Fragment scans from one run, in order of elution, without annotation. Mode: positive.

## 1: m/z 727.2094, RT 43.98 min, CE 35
Top [> 70 %]: m/z 271.0676
High [30–70 %]: m/z 272.1030
Mid [10–30 %]: m/z 709.4833,690.1731,682.2029,595.2278,594.2101,565.3154,550.1419,433.1715

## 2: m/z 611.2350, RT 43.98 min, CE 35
Top [> 70 %]: m/z 593.2126
High [30–70 %]: m/z 435.2603
Mid [10–30 %]: m/z 592.4023,575.2183,557.0076,539.1391,453.0967,411.2750,369.2526,327.2325

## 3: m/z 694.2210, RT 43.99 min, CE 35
Top [> 70 %]: m/z 461.1089
High [30–70 %]: m/z 675.3082,479.0840,443.0500,357.0109,247.1216
Mid [10–30 %]: m/z 676.2750,392.9691,339.1407,289.1735

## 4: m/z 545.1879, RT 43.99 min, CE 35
Top [> 70 %]: m/z 527.3481
Mid [10–30 %]: m/z 536.4122,535.6816,526.2742,509.2890,498.8064,483.4533,480.8647,471.7591
Low [≤ 10 %]: m/z 424.6642

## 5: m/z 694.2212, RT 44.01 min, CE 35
Top [> 70 %]: m/z 461.1631
High [30–70 %]: m/z 675.3302,479.1260,443.1209,393.0770,247.0457
Mid [10–30 %]: m/z 425.2129,357.0820,339.0834,289.0765

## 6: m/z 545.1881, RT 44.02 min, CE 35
Top [> 70 %]: m/z 527.2569
High [30–70 %]: m/z 526.2952
Mid [10–30 %]: m/z 535.7375,509.5262,500.3843,485.3969,483.3726,473.2292,471.0691,302.1439

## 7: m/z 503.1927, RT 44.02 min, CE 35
Top [> 70 %]: m/z 485.2552,438.6870,371.3161,341.1866,323.2656
High [30–70 %]: m/z 484.3141,311.2215
Mid [10–30 %]: m/z 493.8189,473.2839,317.0589

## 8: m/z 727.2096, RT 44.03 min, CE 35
Top [> 70 %]: m/z 565.0930,271.1602
High [30–70 %]: m/z 710.4137,709.3410,595.1902,433.1229,272.0563
Mid [10–30 %]: m/z 683.3050,551.1750,301.2384

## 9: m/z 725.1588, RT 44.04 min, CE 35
Top [> 70 %]: m/z 271.1343
High [30–70 %]: m/z 593.1769,549.2460
Mid [10–30 %]: m/z 689.1499,681.3014
Low [≤ 10 %]: m/z 707.4709,706.7258,565.1434,557.2547,433.1902

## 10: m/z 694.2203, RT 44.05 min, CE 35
Top [> 70 %]: m/z 461.0914
High [30–70 %]: m/z 675.2775,479.0759,443.1269,247.1199
Mid [10–30 %]: m/z 425.1204,393.0892,357.1545,339.0850,231.0300

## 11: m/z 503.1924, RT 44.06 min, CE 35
Top [> 70 %]: m/z 485.2530,323.2043
High [30–70 %]: m/z 438.8604
Mid [10–30 %]: m/z 449.4843,438.2589,429.7875,415.6933,371.2551,341.1475,311.2505

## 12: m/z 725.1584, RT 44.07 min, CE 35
Top [> 70 %]: m/z 271.1536
High [30–70 %]: m/z 593.2667,549.1978
Mid [10–30 %]: m/z 689.1018,681.1093
Low [≤ 10 %]: m/z 707.2750,706.2592,564.9595,557.2545,433.2776

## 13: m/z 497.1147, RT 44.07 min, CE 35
Top [> 70 %]: m/z 479.2061
Mid [10–30 %]: m/z 488.6939,487.9229,453.2261,451.0881
Low [≤ 10 %]: m/z 460.8930,443.3938,432.3693,411.1974,384.0316

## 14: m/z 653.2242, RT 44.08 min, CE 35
Top [> 70 %]: m/z 635.1808,325.1980
High [30–70 %]: m/z 271.1545
Mid [10–30 %]: m/z 607.2638,521.2837,490.2817,477.4804,341.3115,313.0665,295.2491

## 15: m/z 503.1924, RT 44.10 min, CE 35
Top [> 70 %]: m/z 323.1963
High [30–70 %]: m/z 485.2603,438.6971,341.2911
Mid [10–30 %]: m/z 487.9339,457.3766,449.2422,422.0152,421.3113,371.2578

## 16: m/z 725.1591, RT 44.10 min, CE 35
Top [> 70 %]: m/z 271.0768
High [30–70 %]: m/z 549.2018
Mid [10–30 %]: m/z 689.2095,681.2310,593.2971
Low [≤ 10 %]: m/z 707.3518,680.5641,565.1818,531.1742,433.1733

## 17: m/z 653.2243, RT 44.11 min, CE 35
Top [> 70 %]: m/z 635.3119,325.2609
Mid [10–30 %]: m/z 634.5023,633.8649,623.2934,577.2213,514.8694,295.1462,272.1007,271.2279

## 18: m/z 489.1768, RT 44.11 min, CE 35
Top [> 70 %]: m/z 471.3398,445.7749
High [30–70 %]: m/z 470.6978,385.3606,357.1602,326.9363
Mid [10–30 %]: m/z 439.1882,347.0251,261.1983,214.9846

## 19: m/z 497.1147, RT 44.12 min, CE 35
Top [> 70 %]: m/z 479.4775,478.8071
High [30–70 %]: m/z 453.4388,435.0544
Mid [10–30 %]: m/z 461.2839,452.1626,451.0885,432.8426,425.2459,349.3347

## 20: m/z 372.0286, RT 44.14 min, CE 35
Top [> 70 %]: m/z 330.9655
Low [≤ 10 %]: m/z 362.2486,354.0950,353.1244,348.7285,177.0628

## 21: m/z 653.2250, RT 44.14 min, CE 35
Top [> 70 %]: m/z 325.2217
High [30–70 %]: m/z 635.3218,634.6459,521.2072,513.2892,477.4738,313.0267,271.0825
Mid [10–30 %]: m/z 588.5685,341.3808

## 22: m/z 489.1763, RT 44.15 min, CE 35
Top [> 70 %]: m/z 471.2144
High [30–70 %]: m/z 357.0139,327.1695
Mid [10–30 %]: m/z 479.8775,445.1407,418.4189,392.7115,335.1082,326.3417,215.0056

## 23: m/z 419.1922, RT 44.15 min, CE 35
Top [> 70 %]: m/z 401.3136
High [30–70 %]: m/z 400.2939,355.2404,257.2093
Mid [10–30 %]: m/z 383.4658,337.1870,329.3255,176.9918,170.8211,169.0059

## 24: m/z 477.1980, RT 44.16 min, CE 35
Top [> 70 %]: m/z 459.2773
High [30–70 %]: m/z 468.1644,458.4706
Mid [10–30 %]: m/z 447.3256,445.4871,403.0497,330.3461,329.1833,315.0310,301.1876

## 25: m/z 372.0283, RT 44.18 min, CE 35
Top [> 70 %]: m/z 331.0503
Mid [10–30 %]: m/z 353.3120
Low [≤ 10 %]: m/z 362.3647,354.2411,327.2099,306.8195,209.0345,177.0675

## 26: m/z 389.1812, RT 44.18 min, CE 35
Top [> 70 %]: m/z 371.2480
Low [≤ 10 %]: m/z 380.3036,379.6585,367.8323,353.3295,257.0714,227.0234,208.9420,190.9896,163.0175

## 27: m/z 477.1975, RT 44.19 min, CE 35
Top [> 70 %]: m/z 459.2752
High [30–70 %]: m/z 468.2091,446.7461
Mid [10–30 %]: m/z 462.8129,449.5284,441.2380,431.2616,339.2134,301.2816,299.0096

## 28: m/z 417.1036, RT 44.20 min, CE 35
Top [> 70 %]: m/z 169.0155
Mid [10–30 %]: m/z 399.3073,277.0812,235.1372,211.1089,151.0082
Low [≤ 10 %]: m/z 407.9288,381.1397,193.0060,126.9454

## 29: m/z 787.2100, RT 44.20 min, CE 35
Top [> 70 %]: m/z 287.1585
High [30–70 %]: m/z 769.2690,449.1260,339.0621
Mid [10–30 %]: m/z 768.2614,750.7221,625.1015
Low [≤ 10 %]: m/z 730.0534,607.1103,511.1534

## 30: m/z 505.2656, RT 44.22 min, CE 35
Top [> 70 %]: m/z 487.2036
High [30–70 %]: m/z 422.4146,373.3892,343.1258
Mid [10–30 %]: m/z 493.0102,444.9932,440.9138,433.3216,413.5093,301.1811

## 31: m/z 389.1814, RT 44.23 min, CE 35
Top [> 70 %]: m/z 371.1967
Mid [10–30 %]: m/z 353.2027
Low [≤ 10 %]: m/z 379.7155,329.2042,326.4062,325.0649,257.1468,227.1495,209.0525

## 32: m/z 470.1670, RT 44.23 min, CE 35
Top [> 70 %]: m/z 452.3145
High [30–70 %]: m/z 303.2122
Mid [10–30 %]: m/z 461.3004,453.4789,451.3536,438.5351,423.2124,408.1998,396.3418,308.3241

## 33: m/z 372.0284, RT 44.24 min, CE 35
Top [> 70 %]: m/z 331.0031
Low [≤ 10 %]: m/z 354.2972,353.3128,208.9550,191.1498,177.0850

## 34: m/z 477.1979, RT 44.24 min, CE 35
Top [> 70 %]: m/z 459.3281,458.7196,233.0140
High [30–70 %]: m/z 431.2809,403.9409,384.4584,344.1761,331.0204
Mid [10–30 %]: m/z 412.3873,309.2282

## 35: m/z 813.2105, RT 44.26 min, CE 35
Top [> 70 %]: m/z 651.2328,519.2117
High [30–70 %]: m/z 271.0911
Low [≤ 10 %]: m/z 795.2780,727.0847,681.2568,663.2296,645.2782,433.1446,403.1570

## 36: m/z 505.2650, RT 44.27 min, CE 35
Top [> 70 %]: m/z 487.1358,343.1614
High [30–70 %]: m/z 422.2653
Mid [10–30 %]: m/z 490.2018,488.2549,473.4010,461.3626,373.1564,301.1751,283.3002

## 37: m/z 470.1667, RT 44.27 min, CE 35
Top [> 70 %]: m/z 451.4404,303.0765
High [30–70 %]: m/z 452.3735,438.8120,407.9537
Mid [10–30 %]: m/z 446.3025,434.1904,405.3302,316.1520,307.3445

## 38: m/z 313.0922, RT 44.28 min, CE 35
Top [> 70 %]: m/z 150.9477
High [30–70 %]: m/z 295.1308
Low [≤ 10 %]: m/z 168.9840

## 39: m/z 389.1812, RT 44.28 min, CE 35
Top [> 70 %]: m/z 371.1898
Mid [10–30 %]: m/z 209.0715
Low [≤ 10 %]: m/z 380.7577,380.1201,353.1435,348.3424,347.3073,227.0552

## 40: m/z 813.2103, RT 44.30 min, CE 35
Top [> 70 %]: m/z 651.1775,519.2407
High [30–70 %]: m/z 271.1605
Low [≤ 10 %]: m/z 795.1860,681.1840,565.1819,475.2202,433.1619,403.2280

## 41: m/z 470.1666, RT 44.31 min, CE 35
Top [> 70 %]: m/z 452.2369
High [30–70 %]: m/z 451.0807,444.9362,434.2754,405.4495,352.9145,303.0731
Mid [10–30 %]: m/z 384.3069,339.1625,304.1562

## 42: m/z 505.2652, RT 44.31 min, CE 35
Top [> 70 %]: m/z 422.4026
High [30–70 %]: m/z 487.2840,343.1883
Mid [10–30 %]: m/z 482.1558,461.2487,443.3167,415.4276,377.8131,373.2479,301.3676

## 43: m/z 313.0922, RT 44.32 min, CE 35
Top [> 70 %]: m/z 150.9287
High [30–70 %]: m/z 295.0575
Low [≤ 10 %]: m/z 169.0179

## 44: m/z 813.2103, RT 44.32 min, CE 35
Top [> 70 %]: m/z 651.1512,519.1763
High [30–70 %]: m/z 271.0666
Mid [10–30 %]: m/z 652.2357,520.2872
Low [≤ 10 %]: m/z 565.1866,475.1426,433.0698,403.1851,272.1561

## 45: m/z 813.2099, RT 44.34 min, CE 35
Top [> 70 %]: m/z 651.2170,519.2428
High [30–70 %]: m/z 271.0431
Low [≤ 10 %]: m/z 565.1104,475.1818,433.0833,403.1995

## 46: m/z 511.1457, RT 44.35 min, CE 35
Top [> 70 %]: m/z 493.1529,245.1487
High [30–70 %]: m/z 263.1702
Low [≤ 10 %]: m/z 473.4977,437.6818,424.3445,406.3381,335.3258,203.1310,191.1180

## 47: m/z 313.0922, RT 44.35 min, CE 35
Top [> 70 %]: m/z 150.9667
High [30–70 %]: m/z 295.0955
Low [≤ 10 %]: m/z 169.0195

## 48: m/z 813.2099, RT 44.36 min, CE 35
Top [> 70 %]: m/z 651.1758,519.1534
High [30–70 %]: m/z 271.1010
Mid [10–30 %]: m/z 652.1586,520.2228
Low [≤ 10 %]: m/z 795.2861,565.1380,433.1782,403.1882,272.1560

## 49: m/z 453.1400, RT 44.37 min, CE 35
Top [> 70 %]: m/z 435.2710,434.2910,379.2578
High [30–70 %]: m/z 409.2281,395.3200,388.9144,379.8583,378.3579,364.9203,308.2637

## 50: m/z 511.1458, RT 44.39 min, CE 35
Top [> 70 %]: m/z 493.0640,245.0594
High [30–70 %]: m/z 263.1478
Low [≤ 10 %]: m/z 445.8447,437.7663,424.3098,335.2870,191.0049

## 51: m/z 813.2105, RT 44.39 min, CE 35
Top [> 70 %]: m/z 651.1935,519.1476
High [30–70 %]: m/z 271.0953
Low [≤ 10 %]: m/z 727.0877,652.2150,565.2861,520.2407,475.1412,433.0913,403.2262

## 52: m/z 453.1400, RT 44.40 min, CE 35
Top [> 70 %]: m/z 435.2958
High [30–70 %]: m/z 443.9276,436.6804,421.8395,379.3083
Mid [10–30 %]: m/z 434.2783,409.9468,395.1850,388.7600,305.0748

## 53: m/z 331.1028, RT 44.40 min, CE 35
Top [> 70 %]: m/z 313.0451,284.1077
High [30–70 %]: m/z 209.0959
Mid [10–30 %]: m/z 313.9947,312.2507,285.1462,210.1010
Low [≤ 10 %]: m/z 267.2908,258.9716,191.1311

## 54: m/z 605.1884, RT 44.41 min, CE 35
Top [> 70 %]: m/z 357.1254
High [30–70 %]: m/z 587.3087,586.3167,540.4177,539.5073
Mid [10–30 %]: m/z 569.4251,568.4915,561.4465,531.5196,396.2438

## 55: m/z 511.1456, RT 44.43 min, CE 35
Top [> 70 %]: m/z 493.1978,245.1538
High [30–70 %]: m/z 263.1821
Low [≤ 10 %]: m/z 437.8662,424.2551,335.2396,191.0402

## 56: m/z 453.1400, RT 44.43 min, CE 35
Top [> 70 %]: m/z 435.0775
High [30–70 %]: m/z 444.1962,422.0369,409.2470
Mid [10–30 %]: m/z 438.1976,436.4510,422.8798,415.2643,395.1935,289.3396

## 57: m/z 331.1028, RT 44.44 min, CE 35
Top [> 70 %]: m/z 313.0789,284.1781
High [30–70 %]: m/z 209.0522
Mid [10–30 %]: m/z 285.2283,210.1253
Low [≤ 10 %]: m/z 314.1959,301.1574,258.9255,243.1399,191.1086

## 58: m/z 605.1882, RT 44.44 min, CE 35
Top [> 70 %]: m/z 587.3416,357.2810
High [30–70 %]: m/z 586.2806,569.2444,540.0728,532.0049,396.2657
Mid [10–30 %]: m/z 540.8149,380.2497,339.1760

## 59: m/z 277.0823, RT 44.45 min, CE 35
Top [> 70 %]: m/z 259.0297,130.0231
High [30–70 %]: m/z 233.0940,215.0598,188.0921,187.0522
Mid [10–30 %]: m/z 231.0114,205.0850
Low [≤ 10 %]: m/z 235.2511,151.0435

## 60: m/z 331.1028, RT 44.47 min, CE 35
Top [> 70 %]: m/z 312.9764
High [30–70 %]: m/z 284.1366,209.0718
Mid [10–30 %]: m/z 314.0045,285.1553
Low [≤ 10 %]: m/z 316.2033,267.3287,259.0987,209.9951,138.0006

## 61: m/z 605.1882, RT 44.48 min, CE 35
Top [> 70 %]: m/z 587.3950,586.4839,396.2853,357.1715
High [30–70 %]: m/z 569.2398,540.5439,539.7061,475.3864
Mid [10–30 %]: m/z 414.2431,379.9193

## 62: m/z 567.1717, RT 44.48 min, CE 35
Top [> 70 %]: m/z 405.0791
High [30–70 %]: m/z 549.4183,548.3082,435.1634,434.2277,272.2381,271.2456
Mid [10–30 %]: m/z 459.1234,315.0968,273.2112

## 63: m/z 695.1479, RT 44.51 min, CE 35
Top [> 70 %]: m/z 271.0627
Mid [10–30 %]: m/z 609.2486,519.2128
Low [≤ 10 %]: m/z 677.3268,676.5446,651.2029,433.0931,313.1625

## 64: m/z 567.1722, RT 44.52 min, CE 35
Top [> 70 %]: m/z 405.1970
High [30–70 %]: m/z 435.1663
Mid [10–30 %]: m/z 549.2350,548.2432,459.2200,434.1524,315.1960,273.0634,272.0567,271.0479

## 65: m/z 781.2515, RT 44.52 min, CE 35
Top [> 70 %]: m/z 651.3986
High [30–70 %]: m/z 763.4953
Mid [10–30 %]: m/z 762.2944,718.4512,705.3212,672.2374,623.4729,601.1258,554.8074,380.8732

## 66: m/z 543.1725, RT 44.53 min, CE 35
Top [> 70 %]: m/z 525.1087
Mid [10–30 %]: m/z 507.1065,481.2368,332.2590,314.3050
Low [≤ 10 %]: m/z 533.9808,533.1193,526.2280,483.1567,367.1627

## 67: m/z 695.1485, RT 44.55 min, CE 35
Top [> 70 %]: m/z 271.0988
Mid [10–30 %]: m/z 609.1758,519.1451
Low [≤ 10 %]: m/z 677.2972,651.1425,475.2162,433.1564,313.1841

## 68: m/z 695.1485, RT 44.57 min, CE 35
Top [> 70 %]: m/z 271.0610
Mid [10–30 %]: m/z 609.1877,519.1569,272.0810
Low [≤ 10 %]: m/z 677.1476,651.1699,610.2443,520.2399,475.2507,433.0848

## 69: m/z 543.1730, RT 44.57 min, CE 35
Top [> 70 %]: m/z 525.3647
High [30–70 %]: m/z 533.2567,524.4310
Mid [10–30 %]: m/z 521.4619,511.4343,507.3444,499.3334,468.9537,367.1735,332.2157

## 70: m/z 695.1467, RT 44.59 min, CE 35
Top [> 70 %]: m/z 271.0711
Mid [10–30 %]: m/z 609.1616,519.1206,272.1585
Low [≤ 10 %]: m/z 677.1733,651.1504,610.1951,520.2436,475.1127,433.1168

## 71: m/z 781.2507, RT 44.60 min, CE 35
Top [> 70 %]: m/z 651.2371
High [30–70 %]: m/z 763.2451,762.1688,679.4097
Mid [10–30 %]: m/z 771.6762,767.1067,765.6227,744.3172,662.6635,495.1907

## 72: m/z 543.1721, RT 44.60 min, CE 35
Top [> 70 %]: m/z 525.3203
High [30–70 %]: m/z 524.3401
Mid [10–30 %]: m/z 533.4908,520.8611,511.5830,507.2199,469.1956,332.2588,314.2601
Low [≤ 10 %]: m/z 501.9688

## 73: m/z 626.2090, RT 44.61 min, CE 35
Top [> 70 %]: m/z 247.1140
High [30–70 %]: m/z 444.7096
Mid [10–30 %]: m/z 617.3044,608.5130,493.9008,282.7005,265.0475
Low [≤ 10 %]: m/z 582.1589,464.0779,446.9477

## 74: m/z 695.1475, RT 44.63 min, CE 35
Top [> 70 %]: m/z 271.0921
Mid [10–30 %]: m/z 609.1284,519.1570
Low [≤ 10 %]: m/z 677.1998,651.2157,610.1620,520.2478,475.2068,433.2069,272.1450

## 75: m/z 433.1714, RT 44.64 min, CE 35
Top [> 70 %]: m/z 271.0533
Mid [10–30 %]: m/z 415.2216
Low [≤ 10 %]: m/z 414.2803,373.1504,329.2690,157.0680,139.0436

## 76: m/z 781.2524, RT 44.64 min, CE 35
Top [> 70 %]: m/z 762.6286,651.2924
High [30–70 %]: m/z 736.2651,702.3438,686.5283,676.0803,650.2675,634.2878
Mid [10–30 %]: m/z 763.4709,738.4854

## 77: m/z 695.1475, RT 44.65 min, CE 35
Top [> 70 %]: m/z 272.0866,271.1010
Mid [10–30 %]: m/z 610.2128,520.1970,273.0985
Low [≤ 10 %]: m/z 678.1633,652.1814,611.2538,609.3041,519.1671

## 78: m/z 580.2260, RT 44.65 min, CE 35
Top [> 70 %]: m/z 225.0053
Mid [10–30 %]: m/z 561.5959,433.0947,192.9969,184.0076
Low [≤ 10 %]: m/z 562.4090,535.3830,513.7515,418.1017,356.1608

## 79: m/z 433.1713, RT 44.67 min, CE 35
Top [> 70 %]: m/z 271.0839
Mid [10–30 %]: m/z 415.3798,414.7161
Low [≤ 10 %]: m/z 397.3323,387.2516,373.2296,276.9720,259.1624,167.1742,139.0213

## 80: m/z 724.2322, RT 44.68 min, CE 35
Top [> 70 %]: m/z 461.0564
High [30–70 %]: m/z 478.9339,443.1389
Mid [10–30 %]: m/z 425.1096,357.1234,339.1250,319.1841,230.9803,211.1329
Low [≤ 10 %]: m/z 273.0594

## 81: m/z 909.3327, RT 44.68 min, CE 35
Top [> 70 %]: m/z 777.4729,639.3497
High [30–70 %]: m/z 676.3438,303.2520
Mid [10–30 %]: m/z 507.3570,489.2782
Low [≤ 10 %]: m/z 733.4420,621.3605,603.4212,363.3066

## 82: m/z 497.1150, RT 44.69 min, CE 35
Top [> 70 %]: m/z 264.1246
High [30–70 %]: m/z 479.2975,453.3634
Mid [10–30 %]: m/z 411.3125,218.0544
Low [≤ 10 %]: m/z 461.1823,451.4526,393.2605,246.1326,219.9709

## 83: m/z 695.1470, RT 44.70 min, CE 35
Top [> 70 %]: m/z 272.0793,271.0499
Mid [10–30 %]: m/z 678.1818,610.1740,520.1927,519.1603,273.1150
Low [≤ 10 %]: m/z 652.0887,611.2894,521.2037

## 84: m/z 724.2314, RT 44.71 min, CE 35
Top [> 70 %]: m/z 479.0616,461.1691
High [30–70 %]: m/z 443.1288
Mid [10–30 %]: m/z 425.1185,357.1234,339.0893,319.1648,273.0826,230.9011,211.0795

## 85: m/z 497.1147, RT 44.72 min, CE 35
Top [> 70 %]: m/z 264.0588
High [30–70 %]: m/z 479.3006
Mid [10–30 %]: m/z 453.3650,411.2600,365.3754,218.1021
Low [≤ 10 %]: m/z 487.8712,461.1396,287.2593,190.0240

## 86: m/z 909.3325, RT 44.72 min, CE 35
Top [> 70 %]: m/z 777.3533,639.4448
High [30–70 %]: m/z 676.3135,303.2284
Mid [10–30 %]: m/z 507.3165
Low [≤ 10 %]: m/z 621.4051,603.3282,544.3642,489.4058,363.2623

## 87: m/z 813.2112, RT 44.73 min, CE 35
Top [> 70 %]: m/z 651.2675,519.2313
High [30–70 %]: m/z 271.0963
Low [≤ 10 %]: m/z 681.1389,565.0972,433.1647,403.2342

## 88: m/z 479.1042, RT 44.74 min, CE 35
Top [> 70 %]: m/z 461.1612
Mid [10–30 %]: m/z 443.1263,435.2539,317.2262,231.0831
Low [≤ 10 %]: m/z 471.4909,462.9527,452.2688,415.2008,299.2391

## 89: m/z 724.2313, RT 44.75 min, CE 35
Top [> 70 %]: m/z 461.1368
High [30–70 %]: m/z 479.0764,443.0339
Mid [10–30 %]: m/z 425.0369,357.1011,339.1219,319.2112,273.1240,231.0500,211.1009

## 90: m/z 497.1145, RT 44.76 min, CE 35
Top [> 70 %]: m/z 479.2175
High [30–70 %]: m/z 453.2778,264.1384
Mid [10–30 %]: m/z 480.4599,461.1888,411.2387,393.1806,218.1209
Low [≤ 10 %]: m/z 425.1544,365.2965

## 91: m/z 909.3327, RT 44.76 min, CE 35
Top [> 70 %]: m/z 777.3859,639.3757
High [30–70 %]: m/z 676.2680,303.2863
Mid [10–30 %]: m/z 507.4182,489.3481
Low [≤ 10 %]: m/z 733.4651,621.4279,544.3502,363.2687

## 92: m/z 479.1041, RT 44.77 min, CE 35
Top [> 70 %]: m/z 461.1064
Mid [10–30 %]: m/z 443.1964
Low [≤ 10 %]: m/z 470.1714,464.1234,462.0478,442.0421,435.2998,414.9519,357.0787,213.1253

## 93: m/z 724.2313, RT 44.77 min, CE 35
Top [> 70 %]: m/z 478.9437,461.0817
High [30–70 %]: m/z 443.0882
Mid [10–30 %]: m/z 496.9227,425.1334,357.0828,339.1218,273.0758,230.9425,211.0930

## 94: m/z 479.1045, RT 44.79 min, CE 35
Top [> 70 %]: m/z 461.0806
Mid [10–30 %]: m/z 443.0114
Low [≤ 10 %]: m/z 469.2347,464.7589,435.3383,374.7418,356.8270,273.1263,230.9565,213.0101

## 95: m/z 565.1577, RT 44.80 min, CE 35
Top [> 70 %]: m/z 433.0942
Mid [10–30 %]: m/z 271.1428
Low [≤ 10 %]: m/z 403.1686

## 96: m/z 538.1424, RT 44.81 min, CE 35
Top [> 70 %]: m/z 290.0870
High [30–70 %]: m/z 272.0639
Mid [10–30 %]: m/z 494.2010,452.1680,246.0757,228.1391,167.9917
Low [≤ 10 %]: m/z 374.2254,229.9703,186.0871

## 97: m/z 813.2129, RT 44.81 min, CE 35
Top [> 70 %]: m/z 519.1672
High [30–70 %]: m/z 651.2449,271.1666
Low [≤ 10 %]: m/z 565.2215,475.2684,433.2093,403.2657

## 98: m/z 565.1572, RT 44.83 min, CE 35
Top [> 70 %]: m/z 433.1198
Mid [10–30 %]: m/z 271.1231
Low [≤ 10 %]: m/z 403.2095

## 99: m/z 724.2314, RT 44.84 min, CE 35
Top [> 70 %]: m/z 478.9744,461.0127
High [30–70 %]: m/z 443.0620
Mid [10–30 %]: m/z 496.8668,425.0237,357.0106,339.0301,319.2118,231.0169,211.1653

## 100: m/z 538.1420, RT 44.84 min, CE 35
Top [> 70 %]: m/z 290.0695
High [30–70 %]: m/z 272.0618
Mid [10–30 %]: m/z 494.2338,452.2192,246.1004,228.1170
Low [≤ 10 %]: m/z 374.2524,230.0212,185.9887,168.0420

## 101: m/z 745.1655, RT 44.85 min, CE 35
Top [> 70 %]: m/z 701.2709
High [30–70 %]: m/z 657.2943
Mid [10–30 %]: m/z 659.2169,497.1463
Low [≤ 10 %]: m/z 727.3008,615.3209,453.2011

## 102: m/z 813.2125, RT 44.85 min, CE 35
Top [> 70 %]: m/z 651.1667,519.1983
High [30–70 %]: m/z 271.1505
Low [≤ 10 %]: m/z 795.0463,565.2219,475.0895,433.1571,403.1163

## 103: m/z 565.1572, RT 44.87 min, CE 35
Top [> 70 %]: m/z 433.0747
Mid [10–30 %]: m/z 271.1171
Low [≤ 10 %]: m/z 403.2110

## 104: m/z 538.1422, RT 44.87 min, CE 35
Top [> 70 %]: m/z 290.0630
High [30–70 %]: m/z 272.1397
Mid [10–30 %]: m/z 494.2510,452.1833,246.1079,228.1437
Low [≤ 10 %]: m/z 374.2289,303.2844,186.1081,168.0144

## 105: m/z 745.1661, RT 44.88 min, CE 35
Top [> 70 %]: m/z 701.2366
High [30–70 %]: m/z 657.2141
Mid [10–30 %]: m/z 659.2911,497.2683
Low [≤ 10 %]: m/z 727.2493,615.2715,453.2296

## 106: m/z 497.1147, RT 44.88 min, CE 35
Top [> 70 %]: m/z 480.2434
High [30–70 %]: m/z 481.4286,462.2265
Mid [10–30 %]: m/z 466.1429,454.2885,453.4171,436.3969,369.3268
Low [≤ 10 %]: m/z 489.0962,438.2283

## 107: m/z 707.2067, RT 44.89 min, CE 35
Top [> 70 %]: m/z 688.5374,271.1176
High [30–70 %]: m/z 697.3310,686.5870,578.3371,575.0003,559.8644,459.2361,210.2242
Mid [10–30 %]: m/z 458.1791

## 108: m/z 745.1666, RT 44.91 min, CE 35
Top [> 70 %]: m/z 701.2489
High [30–70 %]: m/z 657.2231
Mid [10–30 %]: m/z 659.3246,497.1754
Low [≤ 10 %]: m/z 727.3083,615.2206,495.2214,453.1895

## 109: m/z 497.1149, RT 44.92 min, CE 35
Top [> 70 %]: m/z 480.0384
High [30–70 %]: m/z 481.3040,479.2957,462.2507
Mid [10–30 %]: m/z 433.0498,264.1313
Low [≤ 10 %]: m/z 488.3748,461.4025,454.4998,411.1375

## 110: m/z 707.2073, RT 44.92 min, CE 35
Top [> 70 %]: m/z 271.0852
High [30–70 %]: m/z 688.3765
Mid [10–30 %]: m/z 693.4926,660.9411,632.3384,542.4545,479.3824,458.9958,444.7198,210.1203

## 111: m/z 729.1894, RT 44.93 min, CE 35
Top [> 70 %]: m/z 685.2684
High [30–70 %]: m/z 643.2845,641.3035,481.3418
Mid [10–30 %]: m/z 437.2445
Low [≤ 10 %]: m/z 711.3362,599.3859

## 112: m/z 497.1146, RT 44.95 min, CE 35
Top [> 70 %]: m/z 480.1248,479.2970
High [30–70 %]: m/z 481.2870
Mid [10–30 %]: m/z 488.5564,462.3779
Low [≤ 10 %]: m/z 475.9057,454.2646,439.4196,433.1546,424.4553

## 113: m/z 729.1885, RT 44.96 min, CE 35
Top [> 70 %]: m/z 685.2708
High [30–70 %]: m/z 643.2930,641.3742,481.2496
Mid [10–30 %]: m/z 437.3028
Low [≤ 10 %]: m/z 711.3714,599.4216

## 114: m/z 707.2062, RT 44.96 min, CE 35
Top [> 70 %]: m/z 575.2397,271.1449
High [30–70 %]: m/z 689.4109,688.4254,684.7267,674.7332
Mid [10–30 %]: m/z 647.4453,560.9953,532.3923,390.9531

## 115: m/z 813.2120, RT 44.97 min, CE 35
Top [> 70 %]: m/z 651.1235,519.2240
High [30–70 %]: m/z 271.1731
Mid [10–30 %]: m/z 779.5569,520.1843
Low [≤ 10 %]: m/z 795.0595,727.0639,681.2764,652.2484,272.0226

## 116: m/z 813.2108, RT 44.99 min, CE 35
Top [> 70 %]: m/z 651.0912,519.1308
High [30–70 %]: m/z 271.1490
Mid [10–30 %]: m/z 652.2935,520.2640
Low [≤ 10 %]: m/z 795.1616,776.3866,607.2952,460.4604,272.0768

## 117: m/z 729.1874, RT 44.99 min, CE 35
Top [> 70 %]: m/z 685.3369
High [30–70 %]: m/z 643.2591,641.3065,481.2335
Mid [10–30 %]: m/z 437.2091
Low [≤ 10 %]: m/z 711.2209,599.3127

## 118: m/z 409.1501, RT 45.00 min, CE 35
Top [> 70 %]: m/z 247.1463

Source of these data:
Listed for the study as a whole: Petroselinum crispum, blank sample
MS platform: LTQ-FT (Thermo Fisher Scientific)
This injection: organism: Petroselinum crispum; treatment: cultivation shelf grown; tissue: root
Project: LC-MS analysis of parsley
Repository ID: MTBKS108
